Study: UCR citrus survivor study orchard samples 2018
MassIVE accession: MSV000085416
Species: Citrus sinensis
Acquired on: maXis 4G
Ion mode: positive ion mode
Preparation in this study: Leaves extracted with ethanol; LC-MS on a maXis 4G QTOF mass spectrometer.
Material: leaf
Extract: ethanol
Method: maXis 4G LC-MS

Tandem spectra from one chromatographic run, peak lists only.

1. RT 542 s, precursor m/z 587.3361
(81.029 206) (125.055 108) (127.112 111) (163.036 100)
(201.089 116) (226.948 100) (243.174 391) (244.178 103)
(265.078 98) (297.107 159) (325.172 108) (325.972 161)
(327.142 259) (332.025 143) (345.244 999) (346.239 227)
(350.146 188) (353.282 95) (356.070 100) (364.999 132)
(371.103 135) (568.172 106)

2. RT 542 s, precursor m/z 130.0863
(84.080 173) (85.064 54) (88.001 47) (130.088 999)

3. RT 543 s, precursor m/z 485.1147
(147.047 201) (162.919 166) (211.087 206) (213.056 245)
(215.907 171) (229.085 563) (243.101 411) (245.120 294)
(249.122 294) (254.075 176) (259.061 176) (259.101 813)
(260.101 235) (272.867 162) (335.033 304) (337.166 171)
(369.052 211) (369.088 166) (422.981 196) (457.056 215)
(482.265 176) (485.117 999)

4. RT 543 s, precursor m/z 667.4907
(81.029 184) (83.087 149) (135.115 195) (147.119 251)
(163.151 145) (183.096 181) (210.084 156) (243.170 507)
(252.955 124) (255.051 138) (276.002 135) (291.130 145)
(343.117 135) (345.246 999) (347.302 152) (349.144 503)
(446.109 145) (511.679 131) (542.690 152) (553.616 138)
(562.889 135) (566.550 191)

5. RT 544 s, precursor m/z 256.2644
(88.074 31) (102.091 40) (146.035 32) (161.063 43)
(162.030 28) (187.038 42) (189.054 118) (201.055 35)
(202.025 67) (203.032 42) (203.069 50) (205.051 164)
(213.056 74) (215.106 43) (216.081 40) (217.048 69)
(227.071 116) (229.049 440) (230.051 34) (231.068 53)
(244.072 70) (256.265 999)

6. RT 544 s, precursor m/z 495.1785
(165.097 53) (175.074 53) (202.060 45) (213.078 49)
(235.171 46) (237.043 45) (249.050 58) (251.073 229)
(252.072 82) (265.084 999) (266.087 261) (267.098 127)
(269.081 87) (269.210 46) (281.075 58) (285.067 48)
(315.055 54) (358.017 58) (370.059 67) (378.127 48)
(383.153 50) (385.328 49)

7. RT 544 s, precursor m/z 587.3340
(81.030 512) (221.151 165) (236.109 153) (243.172 624)
(262.185 274) (265.084 556) (266.081 210) (267.120 294)
(313.044 185) (315.060 181) (331.225 282) (331.262 189)
(342.115 173) (345.062 338) (345.240 999) (346.239 326)
(349.144 612) (361.158 165) (370.138 169) (371.104 266)
(460.217 177) (585.292 197)

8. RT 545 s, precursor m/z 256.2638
(110.022 47) (146.073 45) (173.064 54) (187.035 66)
(189.053 221) (193.048 60) (201.057 156) (202.026 78)
(203.031 154) (203.069 57) (205.049 139) (213.056 152)
(217.050 274) (217.086 125) (219.211 64) (227.069 321)
(229.050 858) (229.086 65) (231.070 68) (243.060 88)
(244.069 94) (256.264 999)

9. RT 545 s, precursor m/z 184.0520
(84.960 212) (115.961 519) (117.979 268) (125.963 244)
(131.975 268) (136.953 385) (139.040 338) (141.958 472)
(143.022 354) (143.957 330) (143.996 283) (155.084 346)
(155.975 606) (160.928 307) (161.034 999) (161.965 220)
(162.014 275) (178.034 338) (179.046 252) (182.050 559)

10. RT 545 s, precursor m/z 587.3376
(111.037 93) (121.063 93) (133.105 126) (141.021 93)
(185.109 123) (243.172 141) (259.100 118) (263.016 96)
(263.098 113) (265.085 347) (309.093 93) (312.142 93)
(328.186 93) (345.243 999) (346.251 199) (346.964 101)
(349.137 300) (352.147 113) (361.243 111) (457.225 98)
(471.179 91) (476.140 239)

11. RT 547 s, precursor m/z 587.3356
(81.032 229) (125.055 483) (143.074 210) (171.031 140)
(201.076 147) (238.110 129) (243.173 457) (253.021 129)
(263.163 170) (265.087 184) (266.083 188) (337.103 133)
(345.241 999) (349.137 398) (361.238 177) (363.184 206)
(367.176 133) (396.215 136) (416.093 181) (476.139 162)
(523.199 159) (583.800 151)

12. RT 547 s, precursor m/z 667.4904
(81.031 141) (119.088 103) (141.087 98) (171.028 105)
(171.104 98) (229.088 90) (243.170 264) (272.983 93)
(306.046 105) (336.949 128) (342.170 95) (345.241 999)
(349.140 404) (374.708 100) (384.125 100) (407.201 95)
(430.100 90) (437.206 153) (473.117 95) (567.368 88)
(613.061 113) (624.315 103)

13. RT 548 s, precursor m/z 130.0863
(84.043 59) (84.080 336) (119.014 104) (119.971 79)
(130.085 999)

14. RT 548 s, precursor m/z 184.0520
(95.047 540) (97.969 472) (114.956 446) (115.959 391)
(116.000 257) (123.043 513) (128.961 405) (140.047 459)
(141.959 364) (142.958 432) (143.964 297) (144.000 999)
(147.038 540) (150.017 230) (152.022 472) (159.968 554)
(161.035 230) (162.963 324) (170.047 594) (171.041 257)
(173.037 513) (179.046 500)

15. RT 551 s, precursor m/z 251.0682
(123.113 79) (141.164 79) (169.034 61) (175.076 71)
(189.007 86) (193.079 76) (195.057 66) (198.077 81)
(200.960 71) (217.082 66) (233.141 53) (235.053 104)
(236.007 71) (251.068 999)

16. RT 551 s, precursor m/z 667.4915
(125.054 256) (149.135 188) (163.151 174) (217.124 183)
(243.142 179) (243.174 285) (244.164 208) (244.185 227)
(248.044 174) (312.898 183) (317.027 236) (321.139 174)
(328.283 222) (345.246 999) (346.247 338) (349.144 415)
(350.146 261) (392.889 188) (437.194 241) (525.101 193)
(563.548 198) (565.125 183)

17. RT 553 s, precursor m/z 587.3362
(81.032 383) (81.069 162) (95.008 166) (125.062 175)
(222.155 183) (233.077 166) (243.166 179) (246.952 166)
(300.033 162) (323.020 166) (334.963 171) (345.238 999)
(346.233 237) (349.137 475) (361.240 233) (380.106 162)
(494.854 162) (555.424 166) (584.478 171) (585.302 270)
(585.373 154) (585.517 162)

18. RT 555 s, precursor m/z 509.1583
(107.964 56) (139.038 63) (181.077 66) (193.075 61)
(200.047 56) (249.111 119) (249.983 58) (251.070 673)
(252.082 122) (259.099 129) (265.088 605) (266.093 89)
(267.099 149) (268.099 71) (280.125 69) (281.006 78)
(281.080 999) (282.083 130) (299.090 336) (408.119 74)
(472.073 66) (472.249 58)

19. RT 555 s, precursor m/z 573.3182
(80.900 56) (81.031 71) (81.069 91) (125.059 127)
(189.040 42) (205.042 44) (243.174 289) (244.174 83)
(249.162 50) (250.174 48) (258.085 53) (285.043 59)
(321.055 53) (328.885 49) (343.223 92) (345.191 46)
(345.238 999) (346.243 166) (349.143 474) (361.057 85)
(403.074 53) (571.284 76)

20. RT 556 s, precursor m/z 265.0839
(97.103 77) (136.063 194) (153.059 139) (159.032 124)
(164.057 135) (182.045 135) (196.940 97) (200.055 132)
(205.057 155) (205.190 205) (209.079 205) (220.904 128)
(243.100 135) (265.083 999)

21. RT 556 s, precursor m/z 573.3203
(81.031 351) (123.041 92) (125.057 230) (137.097 106)
(147.124 106) (183.106 143) (229.087 96) (243.171 599)
(253.307 131) (298.159 129) (315.108 114) (317.204 99)
(320.002 101) (337.035 92) (339.035 111) (345.239 999)
(346.246 141) (349.142 939) (361.052 92) (385.097 92)
(402.107 99) (405.119 99)

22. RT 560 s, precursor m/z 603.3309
(81.031 177) (125.057 154) (135.116 57) (183.102 74)
(243.175 247) (261.181 75) (281.076 154) (281.138 53)
(344.976 55) (345.242 999) (346.241 148) (347.225 76)
(349.142 655) (350.147 92) (361.230 70) (365.052 58)
(369.104 70) (386.107 64) (491.652 60) (555.316 59)
(578.170 58) (579.111 91)

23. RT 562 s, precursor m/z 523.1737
(123.044 72) (151.997 82) (158.053 139) (174.220 116)
(191.070 72) (209.132 76) (211.914 78) (213.057 182)
(229.082 87) (245.015 76) (256.939 95) (265.048 82)
(265.082 999) (267.097 175) (268.098 76) (280.130 154)
(281.078 651) (282.071 108) (299.108 82) (322.105 74)
(451.479 85) (499.032 74)

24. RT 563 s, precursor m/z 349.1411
(81.031 49) (96.015 46) (111.082 57) (163.003 45)
(171.987 59) (175.020 47) (194.082 53) (203.032 42)
(209.082 49) (221.151 52) (227.041 47) (234.987 50)
(235.994 45) (246.123 41) (289.179 45) (307.672 60)
(315.062 45) (327.021 42) (327.070 54) (327.115 46)
(347.262 91) (349.142 999)

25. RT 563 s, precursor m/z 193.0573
(100.973 170) (128.065 184) (134.021 340) (135.042 694)
(143.020 205) (143.084 198) (152.032 347) (161.033 999)
(170.045 531) (170.174 319) (177.055 255) (178.039 276)
(179.047 234) (182.071 149) (186.058 135) (193.056 248)

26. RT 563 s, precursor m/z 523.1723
(133.100 54) (193.005 56) (197.078 81) (211.042 54)
(211.068 73) (265.042 66) (265.084 999) (266.084 239)
(267.099 186) (267.133 61) (277.171 54) (281.081 425)
(284.938 54) (306.118 66) (308.889 61) (309.093 61)
(344.016 117) (345.246 66) (390.033 66) (413.298 66)
(463.286 59) (481.247 75)

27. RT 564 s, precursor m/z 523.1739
(128.950 55) (169.085 105) (213.048 53) (233.069 86)
(243.067 58) (263.121 65) (265.084 999) (266.092 124)
(267.104 157) (270.881 65) (280.125 73) (281.078 321)
(282.082 91) (285.169 60) (296.157 55) (306.108 89)
(320.014 52) (334.085 62) (378.156 72) (394.083 59)
(478.192 71) (486.256 56)

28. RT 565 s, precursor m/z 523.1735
(135.944 53) (139.010 35) (265.085 999) (266.090 72)
(267.070 46) (267.097 166) (268.105 82) (280.104 34)
(280.129 55) (281.080 502) (281.159 42) (282.083 107)
(285.115 54) (295.991 42) (299.081 105) (357.028 42)
(393.119 39) (397.239 34) (411.151 57) (413.129 41)
(477.967 34) (481.209 44)

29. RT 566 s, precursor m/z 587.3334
(81.031 602) (113.065 184) (125.058 639) (163.151 315)
(197.079 168) (211.928 184) (243.173 782) (244.175 262)
(245.115 176) (263.165 332) (265.082 410) (267.098 270)
(327.158 233) (329.134 176) (343.217 176) (345.243 999)
(346.242 373) (349.141 537) (350.160 188) (360.002 188)
(361.234 201) (455.417 188)

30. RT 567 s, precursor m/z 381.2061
(89.061 102) (101.060 131) (152.095 106) (155.088 167)
(183.087 97) (189.883 94) (203.029 99) (251.132 169)
(257.068 167) (266.074 116) (269.002 92) (271.977 111)
(275.173 106) (285.142 116) (313.145 999) (314.140 247)
(321.164 109) (347.053 97) (371.021 104) (378.246 92)
(379.090 172) (381.209 607)

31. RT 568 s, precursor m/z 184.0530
(110.058 200) (114.951 519) (116.957 224) (116.974 232)
(123.043 168) (143.057 360) (143.958 440) (144.938 320)
(152.036 328) (159.035 352) (159.945 136) (159.968 176)
(161.038 400) (161.972 232) (170.042 999) (172.045 248)
(176.992 336) (178.998 192) (179.046 711) (182.045 424)

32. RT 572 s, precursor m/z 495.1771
(159.073 47) (181.083 35) (229.085 46) (234.973 34)
(237.107 36) (242.042 37) (251.070 262) (255.093 30)
(265.084 999) (266.089 120) (267.096 208) (268.101 33)
(269.073 31) (288.937 34) (290.006 43) (334.996 31)
(369.188 33) (405.063 31) (433.282 35) (438.274 39)

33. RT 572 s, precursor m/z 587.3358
(81.030 416) (125.055 267) (164.965 162) (212.844 140)
(212.944 237) (259.093 140) (265.085 837) (266.141 197)
(275.070 202) (279.120 166) (284.088 215) (302.909 140)
(343.036 166) (345.242 999) (345.298 149) (346.227 202)
(349.145 500) (357.049 166) (371.105 158) (421.240 210)
(467.546 153) (496.670 153)

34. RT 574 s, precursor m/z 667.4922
(81.030 244) (95.088 155) (125.057 201) (141.123 163)
(160.126 147) (243.174 453) (244.177 143) (260.172 135)
(335.155 147) (345.242 999) (346.239 523) (349.145 697)
(354.833 132) (381.059 163) (397.855 128) (404.079 151)
(411.183 139) (437.233 139) (438.199 310) (439.019 201)
(540.903 147) (547.145 128)

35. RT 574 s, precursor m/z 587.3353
(111.040 128) (119.083 124) (124.993 153) (125.059 314)
(188.915 132) (238.083 194) (243.174 652) (266.087 128)
(267.131 149) (312.992 153) (327.157 239) (331.216 140)
(345.241 999) (346.247 446) (349.143 248) (363.290 132)
(399.249 223) (445.093 165) (492.891 132) (495.829 128)
(505.376 132) (564.126 215)

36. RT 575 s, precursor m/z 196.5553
(120.004 135) (139.023 206) (140.956 131) (141.020 180)
(143.025 254) (145.068 165) (146.971 146) (149.017 131)
(150.014 299) (152.033 393) (155.083 322) (156.089 157)
(161.034 659) (167.020 146) (170.043 999) (173.041 135)
(173.943 135) (173.972 131) (179.047 288) (182.054 370)
(185.058 131) (193.060 131)

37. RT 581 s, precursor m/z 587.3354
(81.031 197) (108.092 177) (121.943 182) (125.059 177)
(127.075 187) (153.086 182) (163.151 252) (223.888 177)
(243.101 197) (243.171 459) (303.797 172) (321.062 177)
(323.229 172) (327.155 308) (345.245 934) (346.242 394)
(349.140 999) (350.093 197) (354.142 207) (371.107 379)
(471.216 222) (471.277 182)

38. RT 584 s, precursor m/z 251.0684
(81.069 86) (83.086 122) (137.058 91) (156.017 70)
(165.056 60) (177.105 75) (190.085 120) (192.114 65)
(195.068 120) (206.065 91) (221.058 60) (227.942 62)
(239.883 70) (249.147 36) (251.070 999)

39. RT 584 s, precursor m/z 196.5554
(103.964 170) (125.012 212) (131.949 241) (133.020 200)
(140.055 170) (143.030 294) (149.062 165) (151.974 182)
(152.033 235) (157.060 159) (161.036 829) (169.990 347)
(170.042 999) (171.029 288) (173.046 194) (179.051 435)
(181.844 247) (182.052 482) (184.059 241) (191.058 282)
(193.054 458) (194.065 217)

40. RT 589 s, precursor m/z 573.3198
(81.031 462) (121.104 91) (125.056 424) (140.900 86)
(175.154 86) (183.092 89) (194.005 84) (213.005 84)
(215.137 103) (243.170 271) (244.180 96) (285.020 89)
(299.260 96) (323.081 127) (339.111 113) (345.238 999)
(346.247 110) (349.136 549) (350.143 153) (352.174 89)
(485.147 96) (538.683 113)

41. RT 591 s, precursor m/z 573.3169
(81.031 50) (125.055 262) (134.923 54) (163.153 65)
(184.106 54) (243.069 104) (243.170 287) (251.063 50)
(261.184 119) (262.186 54) (265.076 56) (269.140 93)
(301.138 56) (319.123 56) (326.102 63) (330.092 59)
(331.044 53) (345.240 999) (346.236 70) (349.145 229)
(350.141 57) (412.796 56)

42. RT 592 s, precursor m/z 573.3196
(95.052 84) (101.950 75) (123.083 142) (125.059 184)
(125.096 95) (188.130 73) (194.004 80) (221.117 82)
(243.134 73) (243.171 320) (283.092 78) (327.204 84)
(331.059 91) (332.230 87) (343.226 95) (345.240 999)
(346.240 160) (349.100 78) (349.143 442) (350.143 140)
(549.645 80) (571.281 124)

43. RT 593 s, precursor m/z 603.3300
(81.029 206) (111.078 100) (125.057 316) (183.098 150)
(232.054 103) (243.171 319) (244.172 111) (245.187 103)
(245.851 108) (259.102 140) (281.081 261) (299.098 103)
(345.244 999) (346.243 480) (347.243 155) (349.142 962)
(433.024 108) (491.158 124) (511.510 116) (522.141 127)
(540.998 105) (542.843 121)

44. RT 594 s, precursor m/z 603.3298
(81.031 294) (95.087 128) (127.060 138) (147.117 118)
(176.118 135) (183.106 156) (226.044 128) (243.176 332)
(266.071 121) (279.126 200) (282.139 118) (290.083 131)
(345.187 228) (345.242 491) (346.235 225) (349.144 999)
(350.147 145) (386.270 266) (390.077 162) (461.232 142)
(491.655 187) (565.373 114)

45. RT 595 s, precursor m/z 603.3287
(81.032 168) (125.059 560) (126.063 100) (137.058 94)
(183.102 145) (200.092 102) (234.955 94) (243.173 566)
(253.105 120) (256.985 114) (281.075 361) (313.205 196)
(335.029 94) (345.238 999) (346.243 450) (349.142 706)
(379.164 94) (379.303 94) (392.935 97) (487.263 108)
(495.348 94) (523.279 151)

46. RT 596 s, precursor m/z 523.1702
(85.101 125) (123.041 119) (125.090 113) (153.089 98)
(194.108 131) (230.894 95) (265.032 98) (265.081 999)
(266.084 223) (267.098 443) (277.144 95) (281.076 589)
(290.077 110) (299.080 146) (304.828 119) (371.106 104)
(379.186 131) (403.178 101) (413.299 131) (415.145 101)
(503.191 95) (521.246 116)

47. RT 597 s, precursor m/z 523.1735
(153.099 90) (181.083 65) (221.119 65) (265.086 999)
(266.095 97) (267.103 130) (268.101 73) (275.165 67)
(281.078 471) (282.082 97) (293.116 65) (299.086 188)
(300.215 68) (303.197 70) (313.206 80) (331.213 75)
(355.114 65) (360.101 75) (387.136 68) (401.112 75)
(403.093 63) (521.228 72)

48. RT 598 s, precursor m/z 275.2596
(83.086 423) (159.117 653) (170.963 461) (178.056 730)
(195.980 442) (203.989 403) (215.071 615) (215.113 999)
(216.101 769) (228.233 711) (238.886 538) (245.077 672)
(254.187 327) (259.085 346) (264.066 864)

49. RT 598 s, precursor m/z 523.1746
(109.069 132) (141.022 103) (149.016 109) (211.096 116)
(225.135 106) (243.066 109) (243.785 116) (263.169 103)
(265.045 122) (265.084 739) (266.088 302) (267.102 308)
(273.962 112) (279.061 103) (281.080 999) (293.141 193)
(295.079 122) (299.092 250) (301.102 129) (314.964 122)
(319.182 119) (405.141 119)

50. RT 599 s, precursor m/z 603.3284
(81.031 358) (99.042 131) (125.051 347) (201.122 138)
(243.175 259) (271.000 156) (277.181 216) (281.086 166)
(295.191 135) (320.142 142) (333.017 149) (335.990 145)
(345.242 988) (346.245 376) (349.141 999) (350.139 227)
(353.194 152) (361.236 142) (417.134 149) (458.553 135)
(531.476 152) (533.256 128)

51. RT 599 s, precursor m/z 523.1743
(125.060 109) (136.045 139) (139.110 124) (183.029 124)
(219.028 103) (220.809 154) (222.115 106) (265.083 999)
(266.078 166) (267.098 369) (268.097 112) (277.141 133)
(281.078 605) (295.150 212) (299.098 239) (300.302 103)
(337.272 112) (362.089 100) (393.258 106) (400.071 112)
(405.295 112) (475.396 109)

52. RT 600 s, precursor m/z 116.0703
(77.940 72) (116.071 999)

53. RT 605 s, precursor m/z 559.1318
(123.036 62) (164.919 52) (175.039 60) (177.984 49)
(197.083 85) (225.043 50) (239.128 99) (257.020 55)
(267.141 59) (281.035 57) (299.106 85) (313.129 63)
(319.196 63) (331.216 49) (335.018 49) (344.818 54)
(371.177 67) (373.105 52) (438.994 47) (471.313 63)
(550.930 68) (559.130 999)

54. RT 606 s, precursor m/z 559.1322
(97.066 17) (136.929 18) (145.986 22) (225.067 17)
(227.045 18) (233.938 17) (257.018 16) (259.099 28)
(260.885 17) (276.135 26) (286.927 17) (304.205 17)
(304.266 21) (337.065 17) (357.074 25) (373.103 37)
(375.165 22) (479.897 17) (527.665 17) (536.351 17)
(557.301 29) (559.134 999)

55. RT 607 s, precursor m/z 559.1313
(123.080 29) (137.063 39) (156.086 25) (215.024 29)
(237.141 31) (243.171 41) (256.189 31) (261.144 30)
(261.222 27) (265.078 27) (265.139 27) (277.135 38)
(298.985 32) (303.014 26) (307.051 30) (329.229 25)
(335.043 26) (351.031 32) (387.125 32) (457.200 38)
(525.201 30) (559.134 999)

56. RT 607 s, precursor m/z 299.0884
(105.068 112) (109.099 134) (110.108 173) (115.987 130)
(130.157 143) (147.042 147) (170.105 121) (175.042 999)
(185.061 121) (187.036 208) (189.056 112) (204.114 134)
(205.119 125) (206.130 186) (213.056 735) (214.047 151)
(231.103 787) (235.889 173) (265.080 164) (281.030 121)
(290.024 160) (297.171 112)

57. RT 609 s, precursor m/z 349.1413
(90.977 54) (123.117 54) (178.924 52) (185.888 61)
(191.035 67) (205.044 56) (215.065 67) (228.030 62)
(245.077 150) (246.076 62) (246.169 78) (247.074 62)
(249.050 69) (261.039 57) (263.125 54) (279.169 88)
(286.073 71) (288.939 81) (316.188 74) (331.148 52)
(347.296 100) (349.144 999)

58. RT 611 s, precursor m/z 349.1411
(123.046 60) (135.118 34) (141.979 44) (163.152 32)
(177.126 45) (211.063 40) (227.070 44) (229.086 34)
(231.124 48) (239.228 44) (243.055 45) (245.076 71)
(249.116 37) (258.108 62) (268.097 48) (291.133 36)
(305.143 52) (307.187 55) (325.186 66) (326.991 45)
(329.278 53) (349.145 999)

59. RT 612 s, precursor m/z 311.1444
(119.083 485) (131.009 571) (131.048 485) (168.055 457)
(173.060 443) (177.092 371) (181.086 385) (195.100 414)
(200.043 443) (209.080 728) (215.033 785) (215.069 999)
(225.091 500) (237.104 371) (240.084 414) (251.069 614)
(258.092 457) (275.076 571) (286.052 428) (297.079 543)
(309.118 457) (309.155 485)

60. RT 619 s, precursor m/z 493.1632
(123.044 95) (147.118 92) (184.886 103) (228.951 109)
(229.085 89) (245.229 106) (251.072 516) (252.070 89)
(253.113 156) (264.876 137) (265.089 999) (267.071 95)
(267.099 282) (269.077 162) (285.104 162) (311.952 92)
(319.186 92) (373.953 89) (425.849 98) (437.022 106)
(457.983 98) (490.398 98)

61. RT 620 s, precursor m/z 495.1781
(139.033 80) (147.118 68) (195.106 96) (197.081 92)
(251.071 303) (252.071 72) (262.970 74) (265.044 72)
(265.084 999) (266.088 205) (267.046 72) (267.100 311)
(268.058 70) (269.081 104) (280.028 70) (283.013 64)
(320.993 74) (353.149 90) (395.124 66) (407.208 96)
(441.242 70) (483.538 94)

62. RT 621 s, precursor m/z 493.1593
(134.018 88) (189.969 107) (235.133 91) (251.069 414)
(251.165 85) (252.831 99) (265.084 999) (266.082 430)
(267.098 350) (267.164 171) (269.076 163) (284.820 123)
(286.868 99) (292.120 104) (293.145 115) (310.821 88)
(321.169 91) (388.107 91) (419.472 147) (421.246 91)
(491.265 150) (491.345 112)

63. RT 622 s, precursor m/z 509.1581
(91.041 69) (109.098 69) (159.049 67) (163.148 72)
(219.139 69) (226.121 67) (229.089 88) (251.073 314)
(253.100 120) (265.085 544) (265.139 76) (266.088 220)
(269.079 92) (281.078 999) (282.080 157) (284.151 63)
(299.094 146) (301.089 90) (397.360 70) (442.983 72)
(483.289 69) (507.188 70)
